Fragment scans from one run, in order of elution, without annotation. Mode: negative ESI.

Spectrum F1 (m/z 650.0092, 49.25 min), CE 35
399.167[36] / 553.697[83] / 560.140[100]
603.787[31] / 605.594[47] / 617.822[67]
619.836[50] / 621.822[34] / 622.625[74]
630.014[48] / 631.986[42] / 635.202[80]
641.443[68]

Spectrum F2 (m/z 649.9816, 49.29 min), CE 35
255.083[22] / 435.800[15] / 492.379[9]
558.461[16] / 563.305[19] / 582.022[15]
591.136[17] / 603.489[100] / 604.317[47]
606.152[24] / 631.443[76] / 632.120[27]

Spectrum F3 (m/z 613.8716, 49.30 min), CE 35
225.165[7] / 259.132[28] / 365.112[11]
367.931[10] / 388.425[12] / 428.291[22]
487.273[59] / 510.477[21] / 529.299[10]
567.780[100] / 569.311[30] / 570.303[16]
585.432[12] / 594.338[21] / 595.298[13]
604.913[28]

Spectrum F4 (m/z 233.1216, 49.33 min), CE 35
215.129[100] / 217.138[5]

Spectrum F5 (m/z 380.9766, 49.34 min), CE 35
126.105[13] / 169.186[7] / 181.157[24]
189.116[14] / 200.905[11] / 213.170[9]
221.029[15] / 280.164[12] / 285.155[63]
299.005[6] / 307.042[5] / 309.184[18]
313.069[31] / 322.907[10] / 335.003[91]
336.228[29] / 337.192[84] / 343.855[9]
345.324[91] / 346.258[7] / 352.955[12]
354.196[8] / 358.171[5] / 361.193[23]
362.426[43] / 363.213[100]

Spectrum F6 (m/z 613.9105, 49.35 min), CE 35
337.347[26] / 391.233[27] / 423.260[17]
481.426[15] / 509.697[30] / 524.027[13]
529.817[35] / 533.725[14] / 539.871[28]
545.933[98] / 551.041[58] / 553.602[21]
568.063[27] / 569.589[65] / 571.544[9]
572.562[16] / 578.457[100] / 596.764[21]

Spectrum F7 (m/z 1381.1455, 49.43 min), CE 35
1300.029[100]

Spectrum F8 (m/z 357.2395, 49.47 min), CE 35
186.159[100] / 258.963[3] / 297.203[5]
310.953[15] / 313.047[14] / 337.177[6]
338.985[25] / 339.725[3] / 343.105[5]

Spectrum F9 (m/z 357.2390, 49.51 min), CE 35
186.192[100] / 311.052[17] / 313.103[6]
337.181[6] / 339.199[13]

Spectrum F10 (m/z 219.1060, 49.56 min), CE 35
175.047[8] / 201.055[100]

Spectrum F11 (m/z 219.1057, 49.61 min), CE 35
175.189[10] / 201.053[100]

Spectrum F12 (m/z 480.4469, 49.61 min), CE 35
247.952[52] / 287.016[8] / 293.252[10]
325.168[14] / 327.119[23] / 374.053[13]
407.134[27] / 408.681[16] / 412.085[8]
434.149[79] / 435.181[10] / 436.379[53]
437.317[100] / 439.122[13] / 442.272[26]
460.168[8] / 460.962[17] / 462.844[66]
469.733[29]

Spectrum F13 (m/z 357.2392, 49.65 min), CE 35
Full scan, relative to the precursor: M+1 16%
163.031[8] / 173.012[4] / 186.123[92]
187.091[100] / 241.226[5] / 272.783[4]
279.024[12] / 295.360[22] / 296.923[10]
311.217[4] / 312.160[14] / 314.343[27]
315.212[4] / 322.177[30] / 324.119[3]
326.074[5] / 330.656[4] / 338.069[12]
339.004[18] / 340.144[60] / 341.132[29]
342.370[7]

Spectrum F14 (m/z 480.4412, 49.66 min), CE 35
169.073[51] / 219.075[15] / 280.921[56]
305.802[25] / 308.151[16] / 331.114[35]
336.202[13] / 339.135[12] / 382.277[23]
385.443[22] / 411.964[99] / 420.252[35]
436.478[58] / 438.414[19] / 442.082[14]
449.196[28] / 453.926[37] / 459.058[14]
460.426[25] / 462.040[47] / 463.021[100]
465.347[11]

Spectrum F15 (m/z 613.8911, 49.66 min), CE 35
269.024[7] / 477.930[3] / 523.682[11]
545.751[5] / 551.066[9] / 568.063[33]
581.630[14] / 590.839[5] / 592.356[16]
595.750[100] / 596.379[13]

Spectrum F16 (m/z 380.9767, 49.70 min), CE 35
125.081[12] / 167.068[21] / 221.192[35]
223.930[25] / 233.049[28] / 285.182[100]
286.339[34] / 292.704[16] / 293.307[13]
297.330[21] / 309.052[21] / 309.954[14]
313.000[14] / 319.277[36] / 320.281[20]
335.699[10] / 336.892[96] / 337.856[35]
339.271[19] / 344.989[39] / 348.814[15]
361.071[82] / 363.344[82] / 365.803[17]
366.988[89] / 371.436[57] / 372.326[25]

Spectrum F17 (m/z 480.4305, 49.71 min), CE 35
259.889[11] / 328.667[9] / 333.079[6]
348.190[17] / 360.866[28] / 384.189[14]
389.825[16] / 390.465[17] / 396.263[10]
412.045[30] / 422.317[8] / 433.930[100]
435.786[17] / 439.052[13] / 441.248[23]
442.029[16] / 444.116[16] / 462.088[52]
462.765[33]

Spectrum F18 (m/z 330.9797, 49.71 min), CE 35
164.986[4] / 234.999[14] / 241.057[14]
243.085[18] / 251.246[3] / 262.846[4]
285.046[74] / 287.222[13] / 295.297[6]
300.179[6] / 301.342[4] / 303.123[6]
303.873[4] / 313.269[100] / 315.862[5]

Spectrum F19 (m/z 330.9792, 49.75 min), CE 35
138.991[4] / 157.038[5] / 158.950[4]
187.228[4] / 219.144[5] / 225.196[6]
235.124[9] / 239.097[4] / 241.244[6]
248.195[4] / 269.292[10] / 284.984[73]
287.312[4] / 291.044[3] / 293.021[7]
295.052[9] / 302.967[7] / 313.228[100]
315.951[8] / 317.066[4]

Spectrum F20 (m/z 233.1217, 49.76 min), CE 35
215.173[100]

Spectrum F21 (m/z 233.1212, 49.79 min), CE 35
215.050[100]

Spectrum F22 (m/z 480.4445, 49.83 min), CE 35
168.812[15] / 219.901[11] / 382.455[16]
385.355[15] / 392.944[32] / 407.727[12]
412.137[56] / 415.040[74] / 417.082[39]
418.271[24] / 423.053[16] / 434.183[100]
434.908[48] / 435.752[35] / 437.085[22]
441.095[16] / 444.311[26] / 448.035[32]
452.908[24] / 462.238[14] / 471.043[38]

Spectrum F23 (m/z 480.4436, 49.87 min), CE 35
164.992[15] / 168.899[17] / 186.192[14]
248.852[10] / 253.230[16] / 275.092[11]
281.032[13] / 306.183[21] / 321.361[12]
331.273[12] / 334.245[60] / 353.937[14]
359.296[16] / 375.251[26] / 384.063[30]
392.981[12] / 407.114[11] / 418.059[13]
420.308[37] / 433.683[100] / 434.341[28]
435.185[38] / 435.908[11] / 443.990[19]
451.994[9] / 461.054[17] / 462.129[44]
462.773[22]

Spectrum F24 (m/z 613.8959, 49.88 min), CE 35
259.205[40] / 369.907[24] / 427.448[34]
481.494[18] / 482.111[10] / 523.611[18]
530.076[47] / 539.885[39] / 550.191[18]
551.381[17] / 555.997[24] / 567.489[100]
569.614[29] / 581.934[21] / 589.473[54]
592.363[34] / 595.380[12]

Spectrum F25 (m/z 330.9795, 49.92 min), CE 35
186.100[5] / 225.170[9] / 235.030[24]
242.933[4] / 245.099[4] / 251.194[11]
257.163[11] / 270.114[4] / 271.045[5]
273.005[4] / 283.178[3] / 285.014[63]
287.237[7] / 289.147[5] / 292.978[3]
295.196[11] / 301.218[4] / 311.127[5]
313.282[100]

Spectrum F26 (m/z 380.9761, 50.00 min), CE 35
180.998[6] / 211.245[39] / 281.262[16]
285.119[47] / 286.004[24] / 293.228[13]
307.156[14] / 311.229[21] / 321.316[27]
322.852[15] / 334.147[12] / 335.169[77]
336.161[7] / 337.164[94] / 338.946[24]
345.129[23] / 361.265[52] / 362.172[21]
363.262[100] / 364.033[19]

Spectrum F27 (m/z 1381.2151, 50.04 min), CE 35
1300.783[100]

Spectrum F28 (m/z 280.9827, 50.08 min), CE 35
131.161[4] / 194.999[4] / 199.236[6]
220.922[9] / 225.024[4] / 234.986[26]
236.213[4] / 237.138[73] / 252.892[3]
263.029[88] / 265.124[100]

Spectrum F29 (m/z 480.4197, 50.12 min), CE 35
168.905[9] / 236.129[7] / 280.969[5]
315.284[6] / 357.839[11] / 383.319[11]
399.423[7] / 413.243[10] / 418.960[19]
421.258[20] / 422.306[5] / 423.405[13]
434.152[100] / 436.060[55] / 437.222[22]
443.977[7] / 452.001[10] / 457.395[26]
460.010[14] / 461.969[55] / 463.407[7]
465.835[41]

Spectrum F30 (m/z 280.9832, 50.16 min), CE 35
220.051[5] / 235.079[31] / 237.127[100]
244.880[6] / 262.017[7] / 263.131[47]
265.106[74]

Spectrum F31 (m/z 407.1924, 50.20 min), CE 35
126.898[13] / 144.896[8] / 192.953[7]
203.213[12] / 228.968[11] / 230.048[11]
277.284[12] / 309.357[14] / 310.845[41]
312.217[32] / 325.075[33] / 331.768[11]
333.154[54] / 340.014[7] / 343.282[38]
349.126[27] / 361.110[100] / 363.261[64]
369.878[6] / 371.251[32] / 373.351[26]
377.301[7] / 387.080[7] / 388.753[34]
397.439[12] / 398.651[12]

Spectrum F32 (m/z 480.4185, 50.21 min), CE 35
169.162[33] / 281.126[23] / 294.054[8]
320.037[8] / 331.100[12] / 364.105[19]
384.099[13] / 385.051[9] / 392.385[9]
406.048[11] / 407.816[34] / 411.037[28]
412.875[18] / 417.835[79] / 421.196[18]
430.927[10] / 434.413[50] / 435.886[23]
436.710[9] / 443.784[32] / 445.210[10]
459.697[25] / 461.173[100] / 462.291[25]
463.202[18] / 464.095[28] / 471.357[9]

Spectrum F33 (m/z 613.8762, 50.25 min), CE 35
269.145[4] / 394.216[9] / 441.172[9]
456.093[5] / 461.149[5] / 465.311[17]
514.075[5] / 529.035[17] / 567.884[57]
594.376[4] / 595.859[100] / 596.699[7]
604.645[14]

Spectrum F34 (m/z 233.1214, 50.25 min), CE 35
215.044[100] / 217.110[3]

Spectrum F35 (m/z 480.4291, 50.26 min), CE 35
280.964[17] / 334.147[11] / 343.233[8]
347.942[12] / 360.849[16] / 364.143[6]
384.155[9] / 387.846[8] / 393.206[15]
395.438[14] / 400.156[12] / 411.826[23]
421.967[25] / 424.320[8] / 430.393[10]
433.887[14] / 434.814[8] / 436.127[20]
439.813[14] / 441.885[14] / 443.659[6]
444.282[62] / 459.039[100] / 459.707[12]
461.918[79] / 462.871[26] / 463.701[10]
465.060[28]

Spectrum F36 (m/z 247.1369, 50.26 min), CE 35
202.979[5] / 229.111[100]

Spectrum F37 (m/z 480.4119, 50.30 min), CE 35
240.923[7] / 281.187[13] / 299.123[36]
308.240[10] / 332.280[43] / 348.242[10]
351.065[35] / 365.257[12] / 413.133[9]
419.888[12] / 422.256[6] / 433.822[60]
435.707[100] / 437.105[23] / 441.175[16]
442.334[39] / 444.217[18] / 461.918[94]
462.557[16]

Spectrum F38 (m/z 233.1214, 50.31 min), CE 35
215.211[100]

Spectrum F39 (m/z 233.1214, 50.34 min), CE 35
215.163[100]

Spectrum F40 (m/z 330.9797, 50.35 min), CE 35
129.123[6] / 176.854[3] / 201.120[5]
227.132[10] / 231.232[5] / 234.847[9]
243.175[4] / 269.253[6] / 279.075[4]
280.272[7] / 285.042[84] / 286.939[11]
291.279[7] / 294.084[4] / 295.191[10]
302.992[5] / 311.048[8] / 313.211[100]
316.862[6]

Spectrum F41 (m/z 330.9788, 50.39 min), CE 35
159.150[4] / 240.923[3] / 247.118[8]
250.173[5] / 257.217[4] / 269.078[20]
283.981[4] / 285.044[93] / 285.997[6]
287.358[17] / 295.293[13] / 313.114[100]

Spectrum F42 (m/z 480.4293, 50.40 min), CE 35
216.886[16] / 230.860[7] / 273.148[6]
281.003[16] / 330.978[30] / 390.060[5]
393.913[5] / 397.462[15] / 406.457[7]
412.180[41] / 415.381[10] / 417.398[8]
418.922[9] / 422.067[11] / 434.070[100]
436.001[39] / 437.195[9] / 444.219[35]
445.233[5] / 446.477[5] / 452.133[13]
461.224[7] / 462.039[72] / 463.026[66]
465.439[10] / 471.050[14]

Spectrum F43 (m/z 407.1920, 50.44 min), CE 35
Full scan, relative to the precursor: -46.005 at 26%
258.972[23] / 293.061[24] / 311.095[92]
323.314[19] / 327.153[7] / 339.115[27]
347.111[18] / 361.019[81] / 363.394[60]
364.173[22] / 365.015[14] / 369.191[11]
371.157[30] / 380.799[17] / 389.062[100]
392.070[31]

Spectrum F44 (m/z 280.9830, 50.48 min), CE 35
97.055[3] / 209.091[4] / 235.073[24]
237.130[100] / 263.065[30] / 265.141[62]

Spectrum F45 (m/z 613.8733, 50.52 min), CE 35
344.013[11] / 456.065[16] / 485.929[18]
493.254[26] / 495.117[21] / 541.653[20]
545.248[86] / 551.260[11] / 567.798[54]
569.405[86] / 570.229[17] / 579.163[85]
590.497[100] / 594.219[13] / 596.168[58]
596.777[13]

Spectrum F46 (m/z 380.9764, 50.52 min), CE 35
169.174[13] / 231.040[6] / 251.198[6]
283.253[15] / 284.993[100] / 291.290[25]
306.841[22] / 312.989[13] / 317.022[14]
317.661[7] / 335.163[93] / 336.207[21]
337.097[16] / 341.148[10] / 344.952[11]
352.142[12] / 360.084[7] / 361.167[43]
363.332[94] / 372.309[11]

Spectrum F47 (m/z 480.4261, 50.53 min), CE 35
168.870[57] / 190.829[7] / 235.820[23]
268.021[9] / 322.081[7] / 327.392[8]
330.843[9] / 334.250[19] / 349.097[8]
379.346[7] / 384.173[10] / 392.351[8]
401.453[12] / 406.892[23] / 408.194[13]
415.884[14] / 420.043[16] / 423.228[5]
425.169[5] / 434.196[74] / 435.032[76]
436.656[100] / 449.324[13] / 450.003[22]
460.272[10] / 461.226[9] / 462.254[62]
463.173[24]

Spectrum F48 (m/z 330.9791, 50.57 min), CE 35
181.130[4] / 223.246[4] / 231.203[6]
234.976[5] / 269.259[11] / 273.337[5]
283.132[3] / 284.999[100] / 287.133[10]
293.000[4] / 313.291[41] / 315.942[6]

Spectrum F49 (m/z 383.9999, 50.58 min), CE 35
126.970[4] / 316.043[12] / 337.089[25]
338.176[22] / 339.108[4] / 352.931[29]
353.778[7] / 364.168[4] / 364.991[6]
366.134[10] / 369.076[100] / 370.065[26]

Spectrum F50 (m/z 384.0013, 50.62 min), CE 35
316.116[5] / 337.206[14] / 338.133[11]
339.223[3] / 339.938[6] / 347.251[3]
348.132[5] / 353.091[29] / 354.017[10]
365.439[4] / 366.323[15] / 369.092[100]
370.004[19]

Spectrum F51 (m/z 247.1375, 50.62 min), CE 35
229.148[100]

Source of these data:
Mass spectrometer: LTQ-FT (Thermo Fisher Scientific)
Sample: blank injection
Project: LC-MS analysis of parsley
